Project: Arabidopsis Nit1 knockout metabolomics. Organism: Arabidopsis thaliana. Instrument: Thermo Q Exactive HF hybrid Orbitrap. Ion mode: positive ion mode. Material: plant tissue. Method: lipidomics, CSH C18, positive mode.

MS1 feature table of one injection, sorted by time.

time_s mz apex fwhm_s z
500 163.1482 1.5e6 4 -
500 478.4494 1.4e6 5 -
500 271.2424 1.0e6 5 -
500 159.1170 6.5e5 3 -
500 304.2078 6.4e5 6 -
500 123.1170 5.7e5 4 -
500 243.2112 5.7e5 4 -
500 133.1013 5.4e5 5 -
500 557.5088 4.9e5 4 -
500 260.2457 4.8e5 3 -
500 450.4179 4.5e5 1 -
500 749.6232 1.6e6 4 1
500 325.2894 1.1e6 5 1
500 257.2267 9.5e5 5 -
500 135.1169 9.2e5 5 -
500 313.2895 8.9e5 5 -
500 449.4147 8.8e5 5 -
500 461.4149 7.9e5 5 -
500 137.1326 7.2e5 5 -
500 287.2737 6.5e5 3 -
500 147.1170 6.4e5 4 -
500 215.1798 5.2e5 4 -
500 712.6417 4.9e5 5 1
500 261.2580 4.9e5 4 -
500 179.1696 4.5e6 4 2
500 189.1640 2.1e6 5 1
500 743.6824 1.6e6 4 -
500 463.4304 1.5e6 5 -
500 353.3208 1.1e6 4 -
500 339.3051 9.9e5 4 1
500 355.3364 8.1e5 4 -
500 491.4616 7.8e5 4 -
500 573.5395 6.8e5 2 -
500 170.4054 6.3e5 4 -
500 393.3523 6.2e5 4 -
501 341.3207 3.9e6 4 1
501 477.4461 3.9e6 5 -
501 179.4152 3.9e6 4 -
501 409.3834 2.7e6 5 -
501 179.4203 2.4e6 4 -
501 381.3519 2.4e6 5 1
501 259.2423 2.2e6 5 -
501 531.4932 2.1e6 4 1
501 273.2579 1.9e6 5 -
501 245.2268 1.5e6 5 -
501 545.5090 1.4e6 5 1
501 231.2109 1.4e6 6 -
501 423.3989 1.1e6 2 -
501 350.2546 1.1e6 3 -
501 600.5593 1.1e6 5 -
501 285.2580 1.1e6 5 -
501 489.4458 9.1e5 4 1
501 860.7266 8.9e5 6 -
501 464.4341 8.3e5 4 -
501 475.4306 8.3e5 5 -
501 161.1326 8.3e5 5 -
501 744.7008 7.0e5 6 -
501 543.4936 6.9e5 3 -
501 517.4775 6.2e5 2 -
501 180.4034 5.9e5 3 -
501 745.7070 5.7e5 5 -
501 175.1484 5.5e5 6 -
501 121.1013 5.0e5 3 -
501 217.1953 2.7e6 5 1
501 327.3049 2.3e6 5 1
501 410.3867 1.3e6 4 -
501 421.3834 1.0e6 5 1
501 188.0550 8.2e5 66 -
501 219.2110 7.5e5 4 -
502 676.6041 4.2e6 4 1
502 850.6185 3.9e6 3 1
502 737.6006 2.9e6 4 1
502 863.6746 1.9e6 3 1
502 599.5553 1.6e6 4 -
502 779.5850 1.1e6 3 1
502 299.2738 7.9e5 5 -
502 479.3930 7.4e5 2 -
502 396.3710 5.8e5 2 -
502 803.7114 1.2e6 4 -
502 784.5490 7.0e5 3 -
503 798.7558 7.0e5 3 -
503 131.1625 2.1e6 15 -
504 698.5884 9.6e5 5 1
504 129.1023 5.1e5 3 -
504 1007.2898 2.9e6 3 1
504 1031.2900 2.8e6 3 1
504 981.3720 2.4e6 2 -
504 966.2564 1.4e6 3 1
504 1050.3576 1.0e6 3 1
504 304.2141 4.9e5 3 -
505 245.0654 3.4e6 3 -
505 245.3154 3.3e6 3 -
505 245.5650 3.2e6 3 2
505 245.0735 2.2e6 3 -
505 245.3236 2.1e6 3 -
505 245.5731 2.0e6 3 2
505 245.8148 1.9e6 3 2
505 965.2553 1.2e6 3 -
505 245.8230 1.2e6 3 -
505 1052.3570 1.2e6 3 1
505 225.0432 6.5e5 2 -
505 299.0621 5.7e5 2 -
505 679.6183 5.7e5 4 -
505 150.0269 2.7e6 18 -
506 163.1331 1.9e6 72 -
506 1025.8064 6.6e5 4 -
507 719.6117 1.5e6 3 1
507 697.6296 1.0e6 4 1
507 941.6530 3.5e6 3 1
507 1024.8038 9.3e5 4 -
507 869.6659 6.0e5 3 1
508 658.6140 8.6e5 3 1
508 696.6878 1.4e6 4 1
508 951.7381 7.4e5 4 1
508 216.1545 6.4e5 4 -
508 902.5898 4.9e5 4 1
510 868.6413 8.4e5 4 -
510 660.6302 9.4e5 4 1
510 746.6825 6.2e5 4 -
510 708.6882 4.7e5 4 -
511 795.6301 4.2e6 4 -
511 892.7315 2.3e6 4 -
511 797.6374 8.2e5 4 -
511 197.0811 6.1e5 4 -
511 841.6915 5.6e5 4 -
511 911.6538 5.0e5 3 -
511 839.6683 4.6e5 4 -
512 796.6336 2.7e6 4 -
512 840.6871 9.6e5 4 -
512 819.6186 9.0e5 4 -
512 800.7294 6.9e5 4 1
512 893.7353 6.1e5 4 -
512 918.7552 5.1e5 3 1
513 666.5834 1.8e6 4 1
513 240.2689 1.4e6 4 1
513 279.1456 4.4e5 18 -
513 214.0804 1.7e6 18 -
514 718.6873 1.4e6 4 1
514 836.7296 8.6e5 3 1
516 599.5046 1.7e6 4 1
516 597.4889 1.6e6 4 1
516 522.5620 4.9e5 4 1
516 766.6513 2.7e6 7 1
516 749.6229 6.1e5 5 1
516 710.6460 1.4e6 3 1
516 209.0811 1.0e6 9 1
516 1016.8474 8.7e5 3 -
516 748.6135 4.5e5 4 -
517 150.0269 2.9e6 5 -
517 279.1527 8.0e5 6 -
517 323.1971 4.5e5 13 -
517 129.1024 4.8e5 7 -
518 413.2668 1.8e6 17 1
518 397.3837 1.3e6 5 1
518 395.3677 6.7e5 7 1
518 715.6020 6.6e5 4 1
518 941.6538 5.5e5 4 1
518 747.6090 5.4e5 7 -
518 436.3426 4.5e5 12 1
518 1010.8550 4.4e5 4 1
518 712.6603 6.1e5 4 1
518 626.5886 5.4e5 4 1
518 233.1126 6.2e5 19 -
519 851.6743 6.0e5 4 -
519 317.1154 4.7e5 15 -
520 716.6720 3.6e6 4 1
520 675.5905 1.3e6 4 1
520 792.6124 5.4e5 4 1
520 846.7200 4.7e5 4 1
520 635.5982 6.3e5 3 1
521 670.6360 1.0e6 4 1
521 1016.8473 1.4e6 5 1
521 1040.2837 8.7e5 4 1
521 739.6013 6.8e5 4 1
521 160.0230 5.9e5 18 -
521 878.7255 5.4e5 3 1
522 439.3942 6.8e5 3 1
522 421.3836 5.4e5 4 1
522 214.0707 5.1e5 6 -
523 191.1070 8.3e5 4 1
523 214.1057 5.9e5 9 -
523 151.0756 5.8e5 3 -
523 750.6314 1.0e6 5 -
524 920.3127 1.5e6 3 1
524 789.5951 1.0e6 5 1
524 772.6143 9.3e5 5 -
524 295.2275 4.8e5 5 -
525 214.1021 1.4e6 27 -
525 279.1528 8.8e5 8 1
526 619.6186 4.4e6 4 1
526 636.6453 1.7e6 3 1
526 415.4304 4.6e5 4 1
526 409.3834 6.4e5 4 -
526 862.6183 6.0e5 5 1
526 704.6353 5.3e5 4 1
527 214.0743 5.6e5 15 -
528 1021.8011 8.3e5 5 1
529 191.0706 9.9e5 4 -
529 1016.8469 9.8e5 5 1
529 722.7032 6.1e5 4 1
529 782.6462 7.2e5 4 1
529 543.4933 5.5e5 5 1
531 263.8199 3.4e6 4 -
531 264.0694 3.2e6 4 2
531 263.5698 3.2e6 4 -
531 865.6895 2.9e6 4 1
531 1083.3093 2.8e6 4 1
531 1055.4320 2.3e6 4 -
531 1081.3104 2.2e6 5 -
531 1105.3102 2.2e6 4 1
531 860.7338 2.1e6 4 1
531 264.3192 2.0e6 4 -
531 263.8288 1.9e6 4 -
531 264.0784 1.9e6 4 2
531 263.5789 1.8e6 4 -
531 1055.1663 1.7e6 4 -
531 1057.4305 1.4e6 4 -
531 1041.2710 1.3e6 4 1
531 264.3283 1.2e6 4 -
531 1040.2725 1.1e6 4 -
531 1055.1926 1.0e6 4 -
531 1055.4692 7.6e5 4 -
531 884.7093 5.2e5 2 1
531 1057.4003 9.7e5 4 -
532 1124.3770 1.2e6 4 1
532 1082.3127 2.6e6 4 -
532 1056.4307 1.9e6 4 -
532 1056.1631 1.6e6 3 -
532 1039.2768 1.4e6 4 -
532 871.6793 1.0e6 4 1
532 264.8190 5.2e5 3 -
532 304.2074 7.6e5 3 -
532 1086.3105 4.7e5 4 -
533 866.7287 1.4e6 5 1
533 397.3835 8.7e5 8 -
533 674.6460 4.5e5 3 -
535 806.6281 7.2e5 4 1
535 920.7714 1.4e6 4 -
535 599.5045 9.1e5 5 1
535 914.6729 6.7e5 4 -
535 708.6300 5.5e5 3 1
535 247.1669 5.2e5 22 -
536 919.7511 7.0e5 4 -
536 913.6694 1.2e6 4 -
536 921.7753 8.8e5 4 1
536 882.7349 7.7e5 3 1
536 962.8195 6.6e5 4 1
536 543.4934 5.5e5 5 1
537 764.6357 6.7e5 6 1
537 901.0342 4.6e5 2 2
538 704.6354 2.1e6 6 1
539 614.5891 5.5e5 3 1
539 317.1154 4.9e5 11 1
539 324.2174 2.0e6 43 1
539 414.2703 6.8e5 11 -
539 611.5566 5.7e5 6 1
539 216.9231 6.4e5 11 -
540 233.1126 5.6e5 16 -
541 214.1020 1.3e6 19 -
541 413.2668 2.7e6 11 -
541 1016.8454 2.1e6 6 1
541 302.1449 1.8e6 10 1
541 1021.8005 1.3e6 6 1
542 684.6302 6.1e5 3 1
542 746.0027 5.2e5 3 2
545 756.7029 9.7e5 4 1
545 686.6462 1.0e6 4 1
546 688.6611 9.8e5 4 1
546 1115.3023 8.7e5 3 1
546 1114.3010 6.0e5 3 -
546 747.6075 4.6e5 5 1
546 758.6808 1.4e6 4 1
547 214.0804 1.7e6 13 -
548 421.3834 8.4e5 4 -
548 285.2581 5.3e5 3 -
548 217.1952 1.3e6 4 1
548 327.3049 1.2e6 3 -
548 395.3675 1.2e6 3 1
548 191.1795 1.1e6 3 -
548 381.3520 1.0e6 3 1
548 205.1954 8.3e5 4 -
548 259.2422 8.2e5 4 1
548 812.7580 8.0e5 6 1
548 463.4302 7.6e5 3 1
548 599.5557 7.5e5 3 1
548 273.2581 6.5e5 4 -
548 613.5714 5.8e5 4 1
548 203.1796 5.8e5 4 -
548 196.1743 5.2e5 5 -
548 439.3939 4.9e5 3 -
548 135.1169 4.7e5 5 -
549 196.1800 3.7e6 4 2
549 196.1858 2.3e6 4 2
549 196.4307 2.2e6 4 -
549 545.5088 1.8e6 3 1
549 341.3206 1.7e6 3 1
549 811.7448 1.6e6 4 -
549 409.3833 1.5e6 5 1
549 477.4462 1.5e6 4 1
549 196.4365 1.4e6 4 -
549 744.6669 1.2e6 3 1
549 149.1327 1.2e6 4 -
549 449.4148 1.1e6 4 -
549 847.6480 1.1e6 4 1
549 189.1640 9.9e5 4 -
549 741.6173 9.7e5 3 1
549 667.6180 8.7e5 3 1
549 163.1482 8.3e5 4 -
549 531.4929 7.5e5 3 1
549 177.1640 7.1e5 3 -
549 171.1494 6.8e5 16 -
549 450.4180 6.2e5 3 -
549 231.2110 6.2e5 4 -
549 271.2422 5.7e5 2 -
549 313.2895 5.5e5 3 -
549 763.6763 5.0e5 6 -
549 257.2266 4.9e5 3 -
549 219.2109 4.6e5 2 -
549 339.3051 5.2e5 4 -
549 353.3208 5.1e5 3 -
549 245.2267 5.5e5 4 -
550 805.6625 2.7e6 4 1
550 994.3316 2.3e6 4 1
550 268.3003 1.4e6 3 1
550 1043.8424 6.1e5 10 -
550 543.4930 4.6e5 4 -
550 532.4401 4.5e5 7 -
551 214.0744 6.0e5 7 -
552 864.6329 6.9e5 4 1
552 842.7247 6.1e5 4 1
552 214.1057 5.5e5 21 -
553 324.2173 1.4e6 6 1
553 214.1021 1.1e6 4 -
553 413.2667 2.2e6 5 1
554 703.6228 6.1e5 2 1
554 317.1153 4.7e5 3 -
555 654.6195 9.8e5 5 1
555 787.6735 5.6e5 3 -
555 125.5911 3.3e6 3 -
555 125.8101 3.0e6 4 -
555 125.3690 2.8e6 4 -
555 282.5737 2.6e6 4 2
555 782.7185 2.6e6 4 1
555 282.3241 2.5e6 4 -
555 282.0741 2.3e6 4 -
555 1156.3319 2.1e6 4 1
555 1155.3274 1.7e6 4 -
555 282.8236 1.7e6 4 2
555 1129.1715 1.6e6 4 1
555 282.5837 1.5e6 3 2
555 282.0841 1.2e6 4 -
555 1113.2920 1.2e6 3 1
555 282.8335 9.9e5 4 -
555 126.0321 5.7e5 3 -
555 125.4802 3.2e6 4 3
555 282.3341 1.5e6 4 -
555 1180.3286 1.4e6 4 1
555 1129.4359 1.3e6 3 1
555 1198.3949 8.0e5 3 1
555 1129.5067 5.7e5 2 1
556 1179.3271 1.2e6 4 -
557 304.2133 7.1e5 5 -
557 787.5806 2.3e6 5 1
557 1117.2904 4.5e5 3 -
557 191.6592 3.6e6 4 2
557 191.9099 2.1e6 3 -
557 191.9155 1.2e6 4 -
557 829.5656 1.0e6 3 1
557 132.1385 6.1e5 42 -
557 667.5470 5.4e5 3 -
558 353.2482 5.7e5 3 -
558 191.6648 2.3e6 3 2
558 151.0756 9.9e5 4 -
558 794.6823 7.6e5 3 -
558 767.7202 7.5e5 3 -
558 479.3935 7.4e5 6 -
558 492.4057 6.2e5 4 -
558 599.4833 5.6e5 4 -
558 421.3109 4.8e5 3 -
558 557.4365 4.7e5 2 -
558 463.3576 4.6e5 3 -
558 793.2617 4.6e5 3 -
559 873.6953 2.3e6 4 1
559 964.8377 1.4e6 3 1
559 679.6193 5.2e5 2 -
559 915.6855 8.9e5 4 -
559 922.7860 5.1e5 4 1
559 793.6619 4.6e5 4 -
559 544.4971 4.4e5 4 -
560 163.1331 2.0e6 59 -
560 129.1024 5.8e5 22 -
560 786.7499 4.7e5 4 1
561 880.7194 2.3e6 4 1
561 543.4935 6.7e5 6 -
561 863.6918 6.0e5 3 1
561 885.6747 5.6e5 3 1
565 413.2669 4.3e6 11 1
565 706.6513 2.0e6 7 1
565 209.0812 1.9e6 2 1
565 324.2174 1.7e6 36 -
